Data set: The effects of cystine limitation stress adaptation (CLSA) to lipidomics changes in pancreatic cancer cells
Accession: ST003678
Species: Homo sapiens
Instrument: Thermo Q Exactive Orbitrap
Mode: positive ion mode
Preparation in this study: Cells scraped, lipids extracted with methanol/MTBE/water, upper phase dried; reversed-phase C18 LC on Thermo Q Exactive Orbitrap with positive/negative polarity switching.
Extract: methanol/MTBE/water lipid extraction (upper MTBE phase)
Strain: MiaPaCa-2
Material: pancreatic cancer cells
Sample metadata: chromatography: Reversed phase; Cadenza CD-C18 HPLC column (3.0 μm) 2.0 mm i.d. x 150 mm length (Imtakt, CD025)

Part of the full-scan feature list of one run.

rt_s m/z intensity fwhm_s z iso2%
1757 738.713 3.5e6 12 1 -
1757 806.775 2.3e6 10 - -
1757 844.789 1.8e6 9 1 -
1759 905.871 2.5e6 12 - -
1759 832.789 2.2e6 12 - -
1759 277.180 9.3e5 41 - -
1759 790.743 8.5e5 10 - -
1759 188.128 4.4e5 26 - -
1762 1349.281 3.0e6 12 1 51
1762 904.870 2.5e6 9 - -
1762 994.916 2.5e6 9 1 -
1762 968.900 1.8e6 21 1 -
1762 362.217 9.8e5 40 - -
1762 419.316 8.9e5 24 - -
1764 754.744 5.3e6 9 1 -
1764 740.728 3.0e6 9 - -
1764 1052.995 8.4e5 16 1 -
1764 1021.936 3.8e5 12 - -
1766 1038.939 2.6e6 26 1 -
1766 1026.939 2.3e6 9 1 -
1766 736.697 1.4e6 9 - -
1766 903.820 1.1e6 19 - -
1766 152.107 6.8e5 14 - -
1766 180.175 3.9e5 36 - -
1768 710.681 4.6e6 10 - -
1768 762.713 2.9e6 10 - -
1768 894.847 2.4e6 7 1 -
1768 970.916 2.3e6 16 1 -
1768 1064.955 9.6e5 19 1 -
1768 536.344 6.3e5 19 - -
1771 1028.996 5.3e6 10 1 -
1771 1125.050 3.1e6 10 1 -
1771 1055.010 1.4e6 10 - -
1771 1111.035 1.4e6 15 1 -
1771 1123.036 9.3e5 14 1 -
1771 522.328 5.6e5 10 - -
1773 1057.992 5.9e6 10 - -
1773 996.931 2.6e6 10 1 -
1773 204.123 9.3e5 23 - -
1773 1081.025 7.7e5 10 1 -
1776 962.948 5.7e6 15 1 -
1776 935.922 2.2e6 9 - -
1776 852.838 1.4e6 17 1 -
1776 1022.946 1.2e6 14 1 -
1776 188.228 8.8e5 17 - -
1778 834.806 4.7e6 9 1 18
1778 932.901 2.6e6 12 1 -
1778 806.774 1.7e6 9 - -
1778 820.789 1.7e6 12 1 -
1778 792.760 1.3e6 9 - -
1778 793.762 1.2e6 7 - -
1778 196.170 8.3e5 28 - -
1778 1107.041 8.0e5 7 - -
1780 1028.955 5.2e6 11 1 -
1780 808.790 5.0e6 9 1 -
1780 860.821 3.6e6 12 1 23
1780 794.775 3.0e6 9 1 -
1780 209.201 2.5e6 184 - -
1780 766.742 1.9e6 9 1 -
1780 818.776 1.5e6 14 - -
1780 846.805 1.5e6 12 1 -
1780 832.791 1.1e6 7 - -
1780 1067.976 8.8e5 14 - -
1782 1043.011 1.5e6 7 - -
1782 923.881 1.3e6 9 - -
1782 922.877 1.2e6 18 - -
1782 195.186 1.1e6 151 - -
1782 998.945 9.2e5 35 1 -
1785 972.932 5.7e6 12 1 30
1785 936.932 5.0e6 9 1 -
1785 906.885 3.1e6 9 1 -
1785 197.201 2.6e6 184 - -
1785 908.901 2.3e6 11 1 -
1785 862.787 5.9e5 21 - -
1787 1057.027 3.4e6 12 1 -
1787 764.728 3.2e6 12 1 -
1787 1113.051 2.9e6 19 1 -
1787 1068.981 1.3e6 14 1 -
1787 1153.082 6.1e5 12 - -
1787 534.452 5.4e5 16 - -
1787 302.196 5.0e5 21 - -
1787 210.205 3.8e5 14 - -
1789 1127.067 5.2e6 12 1 30
1789 738.712 4.3e6 7 1 -
1789 322.222 4.1e5 12 - -
1789 494.332 4.0e5 18 - -
1792 1006.969 5.4e6 18 1 33
1792 1281.052 3.4e6 9 1 -
1792 1024.963 1.5e6 9 1 -
1792 1110.061 6.2e5 13 - -
1792 880.870 5.8e5 12 - -
1792 891.819 5.5e5 33 - -
1792 1109.056 5.5e5 16 - -
1792 416.301 5.2e5 18 - -
1794 848.770 2.0e6 111 1 -
1794 851.789 1.9e6 15 - -
1794 932.863 1.9e6 117 - -
1794 904.832 1.8e6 39 - -
1794 918.848 1.5e6 108 - -
1794 892.832 1.1e6 115 - -
